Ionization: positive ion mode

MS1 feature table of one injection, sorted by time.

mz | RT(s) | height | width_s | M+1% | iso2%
159.971 | 473 | 1.2e1 | 4 | - | -
142.960 | 474 | 1.3e1 | 5 | - | -
117.937 | 474 | 9.1e0 | 7 | - | -
100.510 | 476 | 2.4e1 | 14 | - | -
236.943 | 476 | 8.1e0 | 4 | - | -
158.003 | 477 | 1.9e1 | 12 | - | -
130.013 | 477 | 1.0e1 | 5 | - | -
100.011 | 477 | 7.1e0 | 5 | - | -
130.969 | 478 | 4.5e1 | 25 | - | -
137.972 | 478 | 7.1e0 | 3 | - | -
111.984 | 479 | 2.4e1 | 21 | - | -
145.938 | 479 | 1.9e1 | 4 | - | -
102.034 | 479 | 8.3e0 | 10 | - | -
102.010 | 480 | 7.1e0 | 6 | - | -
169.978 | 481 | 1.2e1 | 8 | - | -
113.014 | 481 | 9.1e0 | 7 | - | -
185.986 | 481 | 1.5e1 | 5 | - | -
114.969 | 482 | 1.1e1 | 6 | - | -
111.520 | 483 | 1.3e1 | 11 | - | -
143.039 | 483 | 8.1e0 | 7 | - | -
112.525 | 484 | 7.1e0 | 4 | - | -
201.009 | 485 | 2.5e1 | 6 | - | -
112.958 | 485 | 9.1e0 | 3 | - | -
102.093 | 485 | 2.8e1 | 10 | - | -
142.964 | 487 | 1.2e1 | 4 | - | -
117.938 | 488 | 1.2e1 | 4 | - | -
112.517 | 489 | 9.1e0 | 5 | - | -
113.015 | 490 | 1.1e1 | 4 | - | -
449.289 | 490 | 1.0e1 | 6 | - | -
165.987 | 490 | 9.1e0 | 5 | - | -
110.018 | 491 | 2.4e1 | 8 | - | -
114.074 | 491 | 7.1e0 | 4 | - | -
158.006 | 492 | 2.0e1 | 7 | - | -
172.003 | 492 | 8.1e0 | 6 | - | -
182.989 | 493 | 2.4e1 | 3 | - | -
130.971 | 493 | 4.8e1 | 6 | 13 | -
102.094 | 493 | 1.9e1 | 10 | - | -
139.996 | 494 | 1.4e1 | 5 | - | -
117.965 | 494 | 1.1e1 | 5 | - | -
467.275 | 494 | 1.8e1 | 5 | - | -
241.893 | 494 | 1.8e1 | 6 | - | -
111.986 | 495 | 1.9e1 | 3 | - | -
115.966 | 496 | 2.3e1 | 15 | - | -
182.986 | 497 | 2.9e1 | 5 | - | -
145.934 | 497 | 1.6e1 | 6 | - | -
112.522 | 497 | 9.1e0 | 3 | - | -
130.007 | 497 | 8.1e0 | 6 | - | -
250.175 | 497 | 7.1e0 | 3 | - | -
467.283 | 498 | 1.7e1 | 16 | - | -
111.980 | 498 | 2.0e1 | 6 | - | -
157.999 | 498 | 1.5e1 | 3 | - | -
159.973 | 498 | 1.5e1 | 11 | - | -
100.012 | 499 | 8.8e0 | 7 | - | -
126.962 | 499 | 8.1e0 | 5 | - | -
145.961 | 500 | 1.1e1 | 4 | - | -
211.174 | 500 | 8.1e0 | 4 | - | -
112.960 | 501 | 1.4e1 | 7 | - | -
110.522 | 501 | 7.8e0 | 3 | - | -
111.987 | 501 | 1.6e1 | 7 | - | -
195.136 | 502 | 9.1e0 | 5 | - | -
114.073 | 502 | 7.1e0 | 5 | - | -
181.129 | 502 | 6.6e0 | 3 | - | -
113.012 | 503 | 9.1e0 | 4 | - | -
185.989 | 503 | 2.3e1 | 16 | - | -
182.987 | 504 | 3.1e1 | 3 | - | -
503.252 | 504 | 8.1e0 | 4 | - | -
485.290 | 504 | 1.3e1 | 6 | - | -
155.001 | 505 | 4.1e1 | 7 | - | -
110.020 | 505 | 2.6e1 | 15 | - | -
111.519 | 506 | 1.5e1 | 10 | - | -
223.992 | 506 | 6.1e0 | 3 | - | -
112.017 | 506 | 5.1e1 | 66 | - | -
110.017 | 506 | 2.9e1 | 7 | - | -
169.980 | 506 | 2.0e1 | 4 | - | -
102.023 | 507 | 1.2e1 | 4 | - | -
112.519 | 509 | 1.1e1 | 8 | - | -
186.960 | 509 | 4.2e1 | 16 | - | -
111.984 | 509 | 2.3e1 | 3 | - | -
497.325 | 509 | 1.6e1 | 6 | - | -
101.512 | 510 | 7.1e0 | 4 | - | -
113.061 | 511 | 1.1e1 | 4 | - | -
102.096 | 511 | 1.5e1 | 2 | - | -
169.983 | 511 | 1.4e1 | 7 | - | -
111.988 | 512 | 2.1e1 | 4 | - | -
201.012 | 513 | 3.1e1 | 11 | - | -
154.994 | 513 | 3.1e1 | 6 | - | -
140.999 | 513 | 1.6e1 | 6 | - | -
485.283 | 514 | 9.1e0 | 4 | - | -
110.021 | 514 | 2.6e1 | 7 | - | -
158.008 | 514 | 2.0e1 | 8 | - | -
115.964 | 514 | 1.7e1 | 3 | - | -
117.964 | 515 | 9.2e0 | 6 | - | -
112.516 | 515 | 9.1e0 | 8 | - | -
130.970 | 516 | 5.0e1 | 16 | - | -
102.092 | 516 | 1.7e1 | 9 | - | -
155.003 | 517 | 3.8e1 | 7 | - | -
114.973 | 518 | 1.4e1 | 7 | - | -
142.970 | 518 | 1.1e1 | 5 | - | -
387.177 | 518 | 1.0e1 | 4 | - | -
149.952 | 518 | 8.1e0 | 7 | - | -
112.961 | 518 | 2.0e1 | 16 | - | -
113.015 | 518 | 1.1e1 | 5 | - | -
143.968 | 519 | 1.7e1 | 6 | - | -
185.991 | 520 | 2.0e1 | 7 | - | -
271.282 | 520 | 1.3e1 | 3 | - | -
139.987 | 520 | 1.9e1 | 7 | - | -
113.020 | 520 | 1.3e1 | 7 | - | -
111.978 | 521 | 1.5e1 | 4 | - | -
114.977 | 521 | 1.1e1 | 5 | - | -
130.969 | 521 | 4.5e1 | 26 | - | -
169.980 | 521 | 1.5e1 | 6 | - | -
111.523 | 522 | 1.5e1 | 6 | - | -
165.984 | 522 | 8.1e0 | 6 | - | -
182.987 | 523 | 3.2e1 | 6 | - | -
143.958 | 523 | 1.4e1 | 6 | - | -
145.932 | 523 | 1.0e1 | 4 | - | -
536.341 | 524 | 4.1e1 | 6 | - | -
182.990 | 524 | 2.4e1 | 4 | - | -
171.995 | 524 | 9.8e0 | 7 | - | -
114.078 | 524 | 6.4e0 | 3 | - | -
241.894 | 524 | 2.0e1 | 7 | - | -
258.886 | 524 | 1.4e1 | 2 | - | -
143.963 | 525 | 1.5e1 | 4 | - | -
159.971 | 525 | 1.3e1 | 14 | - | -
154.998 | 525 | 5.2e1 | 5 | - | -
100.014 | 525 | 1.3e1 | 6 | - | -
111.518 | 526 | 1.6e1 | 16 | - | -
155.007 | 527 | 2.8e1 | 4 | - | -
137.991 | 527 | 7.7e0 | 5 | - | -
114.969 | 528 | 1.2e1 | 4 | - | -
143.034 | 528 | 6.6e0 | 6 | - | -
102.091 | 528 | 1.8e1 | 5 | - | -
141.006 | 528 | 8.2e0 | 4 | - | -
145.927 | 528 | 7.2e0 | 5 | - | -
143.965 | 529 | 1.9e1 | 10 | - | -
185.989 | 529 | 1.7e1 | 12 | - | -
130.010 | 530 | 1.1e1 | 6 | - | -
142.987 | 531 | 9.7e0 | 4 | - | -
201.010 | 532 | 2.7e1 | 4 | - | -
182.986 | 532 | 3.5e1 | 5 | - | -
334.242 | 532 | 2.3e1 | 2 | 35 | -
128.954 | 533 | 4.3e1 | 24 | - | -
276.207 | 533 | 1.2e1 | 5 | - | -
293.213 | 533 | 1.2e1 | 2 | - | -
417.249 | 533 | 8.1e0 | 4 | - | -
182.989 | 534 | 2.8e1 | 4 | - | -
536.330 | 534 | 1.1e1 | 3 | - | -
114.071 | 534 | 8.1e0 | 5 | - | -
145.954 | 534 | 7.1e0 | 7 | - | -
112.518 | 534 | 1.1e1 | 4 | - | -
169.983 | 535 | 1.3e1 | 11 | - | -
140.989 | 535 | 1.1e1 | 7 | - | -
102.094 | 535 | 2.2e1 | 21 | - | -
113.018 | 535 | 1.0e1 | 12 | - | -
143.961 | 536 | 1.7e1 | 7 | - | -
142.968 | 537 | 1.5e1 | 11 | - | -
100.009 | 537 | 9.1e0 | 4 | - | -
184.990 | 538 | 1.7e1 | 7 | - | -
112.516 | 539 | 9.1e0 | 4 | - | -
245.882 | 539 | 7.1e0 | 4 | - | -
130.969 | 539 | 4.8e1 | 10 | - | -
241.891 | 539 | 2.2e1 | 12 | - | -
115.968 | 540 | 2.8e1 | 7 | - | -
140.957 | 540 | 6.2e0 | 10 | - | -
111.985 | 540 | 2.3e1 | 15 | - | -
111.522 | 541 | 1.8e1 | 11 | - | -
130.011 | 541 | 1.1e1 | 3 | - | -
159.968 | 542 | 1.2e1 | 3 | - | -
112.520 | 542 | 9.1e0 | 5 | - | -
115.965 | 543 | 2.5e1 | 4 | - | -
139.989 | 543 | 2.4e1 | 14 | - | -
142.994 | 543 | 9.1e0 | 4 | - | -
100.008 | 543 | 7.4e0 | 4 | - | -
149.023 | 544 | 1.7e1 | 5 | - | -
159.972 | 544 | 1.4e1 | 8 | - | -
155.003 | 545 | 3.8e1 | 10 | - | -
182.983 | 545 | 2.7e1 | 5 | - | -
127.042 | 545 | 1.0e1 | 5 | - | -
791.400 | 546 | 4.9e1 | 4 | - | -
795.336 | 546 | 3.7e1 | 3 | - | -
281.109 | 546 | 3.3e1 | 5 | - | -
796.351 | 546 | 1.6e1 | 5 | - | -
792.382 | 546 | 1.5e1 | 3 | - | -
586.025 | 546 | 8.1e0 | 4 | - | -
114.074 | 546 | 7.1e0 | 5 | - | -
183.991 | 546 | 7.1e0 | 4 | - | -
186.960 | 547 | 4.5e1 | 11 | - | -
440.103 | 547 | 1.0e1 | 6 | - | -
102.090 | 548 | 2.4e1 | 4 | - | -
114.972 | 548 | 9.1e0 | 5 | - | -
115.963 | 549 | 1.5e1 | 3 | - | -
155.000 | 550 | 4.1e1 | 3 | - | -
100.016 | 550 | 7.1e0 | 5 | - | -
130.971 | 551 | 4.3e1 | 5 | - | -
143.966 | 551 | 2.1e1 | 13 | - | -
102.031 | 551 | 7.1e0 | 3 | - | -
185.985 | 551 | 2.1e1 | 6 | - | -
101.507 | 551 | 6.6e0 | 4 | - | -
142.962 | 552 | 7.1e0 | 5 | - | -
201.010 | 554 | 2.4e1 | 5 | - | -
130.968 | 554 | 4.1e1 | 3 | - | -
102.094 | 554 | 2.1e1 | 13 | - | -
140.997 | 554 | 1.3e1 | 13 | - | -
111.519 | 555 | 1.7e1 | 12 | - | -
140.965 | 555 | 8.1e0 | 5 | - | -
115.968 | 555 | 2.0e1 | 6 | - | -
417.230 | 556 | 7.9e0 | 5 | - | -
149.027 | 556 | 7.1e0 | 4 | - | -
117.940 | 556 | 7.1e0 | 6 | - | -
112.963 | 557 | 1.3e1 | 8 | - | -
145.968 | 558 | 8.0e0 | 4 | - | -
128.952 | 558 | 4.9e1 | 6 | - | -
113.011 | 559 | 7.1e0 | 4 | - | -
114.967 | 559 | 1.1e1 | 6 | - | -
165.985 | 559 | 1.0e1 | 5 | - | -
182.987 | 560 | 3.2e1 | 8 | - | -
111.984 | 560 | 2.3e1 | 5 | - | -
115.966 | 560 | 2.3e1 | 3 | - | -
101.071 | 560 | 6.9e0 | 7 | - | -
186.963 | 561 | 4.4e1 | 16 | - | -
130.970 | 561 | 4.1e1 | 7 | - | -
223.990 | 561 | 6.1e0 | 4 | - | -
155.000 | 562 | 3.3e1 | 3 | - | -
184.989 | 562 | 2.0e1 | 6 | - | -
128.956 | 562 | 4.0e1 | 5 | - | -
337.284 | 563 | 1.0e1 | 4 | - | -
228.274 | 564 | 2.8e1 | 3 | - | -
111.521 | 564 | 1.6e1 | 12 | - | -
337.279 | 564 | 1.2e1 | 4 | - | -
230.251 | 564 | 9.1e0 | 5 | - | -
100.014 | 564 | 9.1e0 | 12 | - | -
112.518 | 564 | 8.6e0 | 4 | - | -
130.967 | 564 | 3.9e1 | 5 | - | -
185.986 | 564 | 1.3e1 | 3 | - | -
165.988 | 565 | 1.3e1 | 3 | - | -
230.244 | 565 | 9.1e0 | 5 | - | -
101.507 | 565 | 8.1e0 | 4 | - | -
138.975 | 565 | 8.1e0 | 2 | - | -
186.962 | 566 | 3.8e1 | 5 | - | -
114.074 | 566 | 8.1e0 | 10 | - | -
110.019 | 566 | 3.8e1 | 39 | - | -
182.982 | 566 | 2.9e1 | 5 | - | -
145.933 | 566 | 6.2e0 | 2 | - | -
102.094 | 567 | 1.7e1 | 4 | - | -
485.280 | 567 | 7.1e0 | 3 | - | -
112.522 | 568 | 1.9e1 | 2 | - | -
158.004 | 568 | 1.5e1 | 8 | - | -
251.003 | 568 | 1.1e1 | 3 | - | -
102.090 | 568 | 2.2e1 | 5 | - | -
169.982 | 568 | 1.2e1 | 5 | - | -
130.004 | 570 | 9.1e0 | 5 | - | -
111.521 | 570 | 1.7e1 | 6 | - | -
112.960 | 571 | 1.5e1 | 9 | - | -
155.004 | 572 | 3.4e1 | 5 | - | -
115.969 | 572 | 2.2e1 | 4 | - | -
171.989 | 572 | 1.0e1 | 7 | - | -
159.973 | 572 | 1.5e1 | 5 | - | -
159.969 | 573 | 1.5e1 | 3 | - | -
201.014 | 573 | 3.1e1 | 8 | - | -
171.154 | 573 | 7.1e0 | 6 | - | -
258.892 | 574 | 1.4e1 | 5 | - | -
275.191 | 574 | 7.1e0 | 6 | - | -
241.892 | 575 | 2.6e1 | 4 | - | -
142.968 | 575 | 1.2e1 | 6 | - | -
417.234 | 576 | 8.9e0 | 4 | - | -
147.971 | 576 | 1.0e1 | 4 | - | -
143.965 | 577 | 1.6e1 | 4 | - | -
140.995 | 577 | 1.1e1 | 6 | - | -
128.954 | 577 | 4.6e1 | 29 | - | -
102.093 | 578 | 1.9e1 | 6 | - | -
111.987 | 578 | 1.7e1 | 6 | - | -
158.003 | 578 | 1.7e1 | 11 | - | -
185.995 | 579 | 1.5e1 | 5 | - | -
130.008 | 579 | 1.0e1 | 5 | - | -
102.034 | 579 | 7.1e0 | 4 | - | -
156.981 | 580 | 1.1e1 | 4 | - | -
117.961 | 581 | 1.3e1 | 6 | - | -
100.013 | 582 | 1.0e1 | 9 | - | -
130.011 | 583 | 1.5e1 | 7 | - | -
112.964 | 583 | 1.2e1 | 5 | - | -
125.966 | 585 | 8.1e0 | 3 | - | -
186.963 | 585 | 5.0e1 | 8 | - | -
100.510 | 585 | 3.6e1 | 61 | - | -
112.517 | 585 | 1.3e1 | 5 | - | -
184.988 | 586 | 2.2e1 | 3 | - | -
102.094 | 586 | 1.7e1 | 6 | - | -
145.957 | 586 | 1.3e1 | 4 | - | -
236.945 | 586 | 1.0e1 | 5 | - | -
201.015 | 587 | 3.3e1 | 6 | - | -
111.982 | 587 | 1.9e1 | 4 | - | -
111.522 | 587 | 2.1e1 | 12 | - | -
169.982 | 587 | 1.1e1 | 4 | - | -
130.967 | 588 | 4.1e1 | 7 | - | -
130.970 | 588 | 3.7e1 | 22 | - | -
112.523 | 588 | 1.2e1 | 3 | - | -
100.011 | 588 | 9.1e0 | 4 | - | -
114.073 | 588 | 8.1e0 | 6 | - | -
186.957 | 589 | 3.5e1 | 4 | - | -
138.985 | 589 | 7.7e0 | 4 | - | -
115.967 | 589 | 2.5e1 | 15 | - | -
113.017 | 589 | 1.4e1 | 20 | - | -
142.964 | 589 | 1.1e1 | 4 | - | -
140.995 | 590 | 1.1e1 | 4 | - | -
100.014 | 591 | 9.8e0 | 6 | - | -
165.987 | 591 | 8.1e0 | 5 | - | -
102.094 | 591 | 1.5e1 | 4 | - | -
143.960 | 592 | 2.3e1 | 4 | - | -
114.073 | 593 | 8.1e0 | 6 | - | -
185.988 | 593 | 1.6e1 | 7 | - | -
366.165 | 594 | 9.1e0 | 4 | - | -
139.988 | 595 | 3.3e1 | 3 | - | -
142.964 | 595 | 1.4e1 | 6 | - | -
102.088 | 595 | 9.1e0 | 5 | - | -
129.127 | 596 | 1.0e1 | 2 | - | -
159.973 | 596 | 1.6e1 | 9 | - | -
184.983 | 597 | 1.7e1 | 6 | - | -
112.958 | 597 | 1.3e1 | 4 | - | -
102.133 | 597 | 7.1e0 | 3 | - | -
185.988 | 599 | 2.0e1 | 4 | - | -
112.961 | 599 | 1.2e1 | 5 | - | -
102.094 | 599 | 1.1e1 | 10 | - | -
111.522 | 600 | 2.4e1 | 19 | - | -
201.015 | 601 | 2.0e1 | 5 | - | -
158.007 | 601 | 1.5e1 | 6 | - | -
149.963 | 601 | 7.1e0 | 8 | - | -
115.971 | 602 | 1.8e1 | 5 | - | -
184.984 | 602 | 1.6e1 | 3 | - | -
243.897 | 602 | 1.1e1 | 12 | - | -
114.973 | 602 | 1.1e1 | 4 | - | -
101.074 | 603 | 6.1e0 | 8 | - | -
115.967 | 603 | 2.6e1 | 16 | - | -
461.285 | 604 | 1.8e1 | 2 | - | -
119.090 | 604 | 1.3e1 | 4 | - | -
142.987 | 604 | 9.1e0 | 4 | - | -
146.979 | 604 | 9.1e0 | 2 | - | -
186.963 | 605 | 3.5e1 | 8 | - | -
100.016 | 605 | 9.1e0 | 6 | - | -
140.966 | 605 | 7.7e0 | 7 | - | -
139.989 | 606 | 3.3e1 | 8 | - | -
128.956 | 606 | 4.5e1 | 20 | - | -
143.963 | 606 | 2.1e1 | 6 | - | -
130.967 | 607 | 3.7e1 | 3 | - | -
185.993 | 607 | 1.9e1 | 6 | - | -
102.018 | 607 | 6.4e0 | 6 | - | -
184.987 | 608 | 2.3e1 | 4 | - | -
112.522 | 608 | 1.2e1 | 11 | - | -
135.121 | 609 | 2.0e1 | 4 | - | -
337.241 | 610 | 4.1e1 | 5 | - | -
154.999 | 610 | 3.4e1 | 8 | - | -
169.978 | 610 | 1.4e1 | 5 | - | -
191.184 | 611 | 2.2e1 | 3 | - | -
112.964 | 611 | 1.7e1 | 7 | - | -
114.976 | 611 | 1.1e1 | 7 | - | -
186.964 | 611 | 3.5e1 | 5 | - | -
111.981 | 611 | 1.5e1 | 6 | - | -
145.962 | 611 | 9.1e0 | 6 | - | -
111.519 | 612 | 2.2e1 | 7 | - | -
165.989 | 612 | 1.5e1 | 8 | - | -
101.077 | 612 | 8.1e0 | 3 | - | -
339.281 | 612 | 7.1e0 | 5 | - | -
182.985 | 612 | 3.9e1 | 9 | - | -
139.994 | 612 | 2.3e1 | 4 | - | -
393.236 | 612 | 8.0e0 | 3 | - | -
241.889 | 613 | 2.2e1 | 4 | - | -
184.989 | 613 | 2.1e1 | 5 | - | -
130.005 | 613 | 6.4e0 | 5 | - | -
113.018 | 614 | 1.1e1 | 6 | - | -
140.961 | 614 | 8.1e0 | 7 | - | -
110.521 | 614 | 7.1e0 | 9 | - | -
115.965 | 615 | 2.3e1 | 6 | - | -
102.095 | 615 | 2.1e1 | 5 | - | -
130.969 | 616 | 3.7e1 | 17 | - | -
191.184 | 616 | 2.6e1 | 6 | - | -
145.930 | 616 | 7.5e0 | 4 | - | -
107.085 | 616 | 7.1e0 | 3 | - | -
360.319 | 617 | 3.1e1 | 4 | - | -
112.521 | 617 | 1.7e1 | 5 | - | -
135.119 | 617 | 2.5e1 | 4 | - | -
241.892 | 617 | 2.3e1 | 4 | - | -
404.344 | 618 | 3.6e1 | 5 | - | -
572.242 | 618 | 1.1e1 | 4 | - | -
707.331 | 619 | 3.2e1 | 3 | - | -
369.150 | 619 | 2.0e1 | 4 | - | -
113.015 | 619 | 1.2e1 | 6 | - | -
111.988 | 619 | 9.3e0 | 4 | - | -
568.229 | 620 | 2.5e1 | 4 | - | -
703.829 | 620 | 1.7e1 | 4 | - | -
158.006 | 620 | 1.3e1 | 7 | - | -
392.599 | 620 | 7.1e0 | 3 | - | -
453.253 | 621 | 6.2e0 | 4 | - | -
115.966 | 622 | 2.7e1 | 4 | - | -
201.012 | 622 | 2.4e1 | 4 | - | -
182.988 | 622 | 2.9e1 | 5 | - | -
151.097 | 623 | 1.8e1 | 4 | - | -
460.234 | 623 | 7.8e0 | 5 | - | -
376.312 | 623 | 3.5e1 | 4 | - | -
155.000 | 623 | 3.0e1 | 8 | - | -
425.297 | 624 | 1.3e1 | 3 | - | -
128.955 | 624 | 4.1e1 | 47 | - | -
139.990 | 624 | 3.3e1 | 9 | - | -
